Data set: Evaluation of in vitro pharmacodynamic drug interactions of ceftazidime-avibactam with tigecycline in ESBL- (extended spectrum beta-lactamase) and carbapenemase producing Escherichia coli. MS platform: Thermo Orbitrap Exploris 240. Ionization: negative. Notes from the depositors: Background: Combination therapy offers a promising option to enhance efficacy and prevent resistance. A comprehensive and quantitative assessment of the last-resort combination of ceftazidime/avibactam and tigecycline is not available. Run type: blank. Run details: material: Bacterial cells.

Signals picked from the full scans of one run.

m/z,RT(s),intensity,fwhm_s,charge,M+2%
73.0296,141,8.9e5,5,-,-
106.0412,142,8.0e5,3,1,-
145.0522,142,5.4e4,3,-,-
107.0365,142,4.8e4,4,-,-
132.0569,142,4.0e4,4,-,-
163.0628,142,3.9e4,3,-,-
110.0361,142,3.6e4,8,-,-
130.0412,142,3.2e4,3,-,-
146.9661,142,8.3e5,14,-,-
73.0296,145,9.4e5,7,-,-
156.9910,145,3.1e5,5,-,-
65.0146,145,3.0e5,5,-,-
309.1707,146,1.2e5,10,1,-
156.9910,147,3.0e5,2,-,-
136.8634,147,1.1e5,6,-,-
106.0412,148,6.0e5,6,-,-
145.0521,148,2.8e4,3,-,-
73.0295,149,9.2e5,4,-,-
132.8680,149,4.5e5,10,-,-
156.9910,149,3.1e5,2,-,-
286.9121,149,4.9e4,77,-,-
313.9312,149,4.2e4,51,-,-
141.0171,150,1.3e6,9,-,-
136.8633,150,1.1e5,4,-,-
155.0019,151,4.3e5,11,-,-
156.9910,151,3.2e5,10,-,-
171.0680,151,2.7e4,8,-,-
65.0146,152,3.1e5,8,-,-
73.0296,152,1.0e6,8,-,-
136.8634,154,1.0e5,5,-,-
133.9919,154,7.7e4,25,-,-
60.0201,154,5.0e4,9,-,-
173.0819,154,3.3e4,28,-,-
194.8559,155,5.4e4,22,-,-
132.8680,156,4.4e5,11,-,-
65.0146,157,2.8e5,4,-,-
174.8294,157,3.6e4,56,-,-
156.9912,159,2.8e5,5,-,-
61.0182,159,1.9e6,3,-,-
73.0295,160,9.9e5,11,-,-
65.0146,160,3.4e5,9,-,-
141.0171,161,1.4e6,11,-,-
106.0412,161,4.8e5,6,-,-
136.8634,161,1.1e5,5,-,-
132.0569,161,3.6e4,6,-,-
145.0522,161,3.2e4,6,-,-
146.9661,161,8.7e5,6,-,-
185.0820,162,3.7e4,14,-,-
132.8680,163,4.2e5,7,-,-
136.8634,163,1.1e5,10,-,-
121.0296,164,2.2e5,4,-,-
169.8338,165,2.6e5,26,-,-
121.0296,167,3.4e5,5,1,-
141.0171,168,1.3e6,6,-,-
146.9661,168,8.9e5,6,-,-
179.0383,168,1.0e5,26,-,-
157.0523,169,2.8e4,13,-,-
115.0038,171,1.2e5,9,-,-
60.0201,171,4.7e4,5,-,-
71.0139,172,7.4e4,24,-,-
146.9661,173,8.9e5,3,-,-
106.0412,173,4.6e5,7,-,-
69.0095,173,4.7e4,41,-,-
60.0197,173,3.9e4,3,-,-
346.0272,173,3.7e4,188,-,-
115.0038,174,1.5e5,6,-,-
136.8633,174,1.1e5,4,-,-
132.8680,176,4.5e5,10,-,-
61.0208,176,5.5e4,3,-,-
60.0201,176,4.8e4,4,-,-
141.0171,176,1.3e6,13,-,-
171.8319,176,8.8e4,3,-,-
156.9910,177,3.5e5,11,-,-
65.0146,178,3.3e5,6,-,-
166.9081,178,3.8e4,33,-,-
171.0679,178,3.1e4,4,-,-
73.0296,179,8.3e5,9,-,-
235.9538,181,5.0e4,174,-,-
129.0195,182,3.3e4,22,-,-
156.9910,183,3.3e5,7,-,-
61.9873,184,2.8e4,13,-,-
132.0569,184,2.6e4,20,-,-
65.0146,185,2.9e5,22,-,-
146.9661,186,1.1e6,13,-,-
136.8634,186,1.1e5,8,-,-
107.0364,187,4.2e4,4,-,-
145.0522,187,2.9e4,8,-,-
106.0412,188,4.4e5,3,-,-
156.9910,188,3.4e5,5,-,-
182.9217,188,5.8e4,87,-,-
195.8554,188,4.0e4,36,-,-
219.8755,188,3.0e4,9,-,-
209.9492,189,6.1e5,6,1,13
217.8784,189,9.1e4,9,-,-
243.8995,190,1.6e5,7,-,-
244.8974,190,9.3e4,6,-,-
194.8559,190,8.1e4,21,-,-
197.8524,190,5.4e4,34,-,-
221.8748,190,3.1e4,7,-,-
136.8633,191,1.0e5,3,-,-
245.8949,191,6.6e4,6,-,-
196.8531,191,5.4e4,13,-,-
146.9661,191,1.4e6,7,-,-
161.9138,191,3.5e4,12,-,-
171.8856,191,2.8e4,9,-,-
141.0171,192,1.4e6,7,-,-
203.9397,193,2.9e4,9,-,-
61.9818,193,2.9e4,6,-,-
73.0296,195,8.5e5,6,-,-
141.0171,195,1.3e6,3,-,-
61.0203,195,4.8e4,6,-,-
132.8680,197,3.9e5,4,-,-
141.0171,198,1.3e6,4,-,-
146.9661,199,9.2e5,4,-,-
136.8634,199,1.0e5,9,-,-
61.0182,202,1.9e6,3,-,-
65.0146,202,2.8e5,3,-,-
136.8634,203,1.1e5,6,-,-
141.0171,203,1.4e6,9,-,-
179.0383,203,1.1e5,33,-,-
182.9217,203,4.9e4,15,-,-
132.8680,204,4.0e5,17,-,-
156.9910,204,3.3e5,5,-,-
146.9661,205,9.2e5,14,-,-
85.0296,205,1.3e5,55,-,-
319.0080,205,3.0e4,84,-,-
73.0296,206,9.3e5,5,-,-
156.9910,207,3.2e5,3,-,-
60.0181,207,8.8e4,3,-,-
65.0146,208,2.9e5,6,-,-
60.0201,208,4.5e4,6,-,-
286.9121,208,3.8e4,79,-,-
156.9910,210,3.2e5,4,-,-
155.0019,211,4.6e5,38,-,-
167.8369,211,3.1e5,12,-,-
60.0201,211,4.7e4,3,-,-
250.9818,212,2.6e4,40,-,-
171.8320,213,1.0e5,46,-,-
141.0171,214,1.3e6,6,-,-
194.8558,214,5.1e4,3,-,-
156.9911,215,3.2e5,7,-,-
65.0146,215,3.2e5,7,-,-
167.8369,215,3.0e5,20,-,-
325.1660,215,7.6e4,10,-,-
179.0383,215,1.1e5,11,-,-
106.0412,216,6.9e5,2,1,-
83.0252,216,3.4e5,75,-,-
65.9986,216,3.2e4,6,-,-
109.0409,217,1.5e5,3,-,-
145.0521,217,1.1e5,2,-,-
107.0365,217,1.1e5,3,-,-
132.0569,217,8.7e4,3,-,-
124.0518,217,8.2e4,3,-,-
120.0569,217,6.9e4,3,-,-
171.0679,217,6.4e4,4,-,-
157.0522,217,6.0e4,3,-,-
130.0412,217,5.6e4,3,-,-
105.0460,217,5.1e4,4,-,-
131.0363,217,4.8e4,4,-,-
163.0627,217,4.7e4,4,-,-
118.0412,217,4.7e4,3,-,-
82.0299,217,4.4e4,3,-,-
159.0679,217,4.2e4,4,-,-
148.0518,217,4.1e4,3,-,-
147.0679,217,4.0e4,3,-,-
133.0522,217,3.8e4,4,-,-
121.0521,217,3.6e4,3,-,-
123.0566,217,3.5e4,3,-,-
162.9826,217,3.5e4,217,-,-
97.0408,217,3.5e4,4,-,-
136.0518,217,3.4e4,3,-,-
122.0362,217,3.3e4,4,-,-
144.0569,217,3.3e4,3,-,-
203.9397,217,3.3e4,4,-,-
186.0788,217,3.2e4,3,-,-
150.0675,217,3.1e4,4,-,-
134.0361,217,2.8e4,3,-,-
198.0788,217,2.6e4,3,-,-
194.8559,218,4.2e4,4,-,-
378.1540,218,2.6e4,75,-,-
101.0609,218,2.1e5,16,-,-
141.0171,219,1.3e6,5,-,-
132.8681,220,3.9e5,4,-,-
65.0146,220,2.7e5,3,-,-
60.0201,220,4.7e4,3,-,-
136.8634,222,1.1e5,16,-,-
171.0679,224,5.4e4,4,-,-
186.0787,224,3.3e4,5,-,-
203.9396,224,3.2e4,8,-,-
163.0628,224,3.0e4,7,-,-
172.0630,224,2.9e4,5,-,-
213.0897,224,2.9e4,4,-,-
141.0171,226,1.3e6,4,-,-
146.9661,226,8.4e5,4,-,-
73.0296,227,1.1e6,20,-,-
136.8634,227,1.1e5,5,-,-
132.0569,227,4.4e4,4,-,-
179.0383,228,1.0e5,16,-,-
194.8558,228,5.0e4,10,-,-
107.0365,228,4.5e4,4,-,-
